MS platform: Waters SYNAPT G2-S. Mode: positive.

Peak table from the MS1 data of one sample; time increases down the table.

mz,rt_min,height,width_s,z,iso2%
808.042,4.55,4.9e2,21,-,-
194.115,4.55,4.6e2,8,-,-
124.022,4.64,7.4e2,7,-,-
768.102,4.67,1.8e3,9,-,-
797.051,4.68,4.3e2,5,2,-
797.064,4.74,4.3e2,6,1,-
553.588,4.76,1.3e3,8,2,-
507.989,4.77,3.8e2,10,-,-
768.104,4.87,8.5e2,7,1,-
124.023,4.87,8.5e2,13,-,-
768.094,4.91,6.2e2,5,1,-
82.997,4.94,6.3e2,12,-,-
194.114,4.99,6.2e2,32,-,-
828.005,5.04,4.7e2,10,2,-
512.597,5.10,6.2e2,4,-,-
150.110,5.10,3.8e2,5,-,-
140.000,5.16,5.4e2,8,-,-
767.604,5.18,5.1e2,7,-,-
111.089,5.24,4.0e2,9,-,-
136.060,5.34,5.4e2,16,-,-
214.950,5.40,4.5e2,13,-,-
261.126,5.41,4.0e2,9,-,-
836.135,5.44,4.1e2,8,-,-
98.974,5.45,4.1e3,243,-,-
418.570,5.47,9.8e2,5,2,-
768.104,5.50,8.8e2,16,-,-
767.102,5.50,6.8e2,4,-,-
419.076,5.50,4.1e2,3,-,-
819.015,5.61,4.8e2,12,2,-
838.976,5.65,4.5e2,7,2,-
820.008,5.67,6.3e3,7,2,-
547.007,5.67,2.0e3,7,-,-
606.498,5.67,1.2e3,6,2,-
830.998,5.67,9.0e2,5,2,-
819.507,5.67,4.3e2,6,-,-
111.090,5.67,4.2e2,7,-,-
428.029,5.68,9.6e2,15,-,-
819.008,5.68,8.4e2,9,2,-
547.340,5.68,8.1e2,7,3,-
214.950,5.69,3.7e2,9,-,-
384.558,5.76,5.9e2,3,-,-
136.059,5.77,5.0e2,14,-,-
838.151,5.77,3.8e2,8,-,-
171.147,5.79,3.9e2,9,-,-
419.577,5.81,5.8e2,12,-,-
305.150,5.81,4.1e2,9,-,-
339.221,5.82,6.2e2,6,1,-
280.091,6.01,9.9e2,7,-,-
327.196,6.11,7.6e2,5,1,-
256.960,6.19,6.8e2,18,-,-
271.196,6.21,5.1e2,8,-,-
768.104,6.22,9.4e2,11,1,-
312.222,6.28,6.8e2,6,-,-
194.113,6.29,4.5e2,8,-,-
354.232,6.34,4.4e2,6,-,-
388.246,6.42,4.7e2,8,-,-
371.219,6.44,4.7e2,10,1,-
428.030,6.51,6.9e2,8,-,-
275.043,6.62,8.7e2,7,-,-
194.114,6.70,6.2e2,40,-,-
432.272,6.72,5.3e2,3,-,-
443.576,6.78,4.3e2,5,-,-
428.028,6.81,5.1e2,21,-,-
384.557,6.81,4.2e2,20,-,-
768.113,6.86,4.5e2,5,-,-
476.298,6.91,9.7e2,7,-,-
577.222,6.94,2.9e3,6,1,-
425.178,6.94,7.0e2,7,1,-
593.191,6.94,6.0e2,7,-,-
613.294,6.96,5.0e2,7,1,-
593.201,6.96,3.9e2,4,-,-
579.219,6.99,4.8e2,5,-,-
425.182,6.99,4.5e2,9,1,-
415.243,7.03,4.1e2,11,-,-
520.321,7.11,5.7e2,9,-,-
564.346,7.20,6.4e2,6,1,-
256.959,7.27,4.0e2,12,-,-
768.134,7.34,5.6e2,5,-,-
608.391,7.34,4.8e2,9,-,-
564.367,7.34,4.8e2,3,-,-
652.420,7.44,4.4e2,6,-,-
455.230,7.45,4.6e2,5,-,-
256.969,7.47,5.0e2,18,-,-
740.476,7.53,4.2e2,7,-,-
82.999,7.53,4.1e2,9,-,-
1007.176,7.54,3.9e2,7,-,-
1000.500,7.57,4.5e2,5,3,-
194.121,7.65,7.0e2,9,-,-
226.183,7.76,9.4e2,7,-,-
266.176,7.77,9.0e2,5,1,-
208.173,7.79,4.3e2,8,-,-
182.193,7.84,8.1e3,10,1,-
98.977,7.84,3.7e3,115,-,-
768.139,7.86,5.1e2,7,-,-
210.188,7.88,7.2e2,21,-,-
256.968,7.89,5.2e2,22,-,-
269.225,7.89,4.4e2,9,-,-
171.153,8.00,4.1e2,16,-,-
184.172,8.08,1.2e3,8,-,-
428.042,8.19,8.2e2,9,-,-
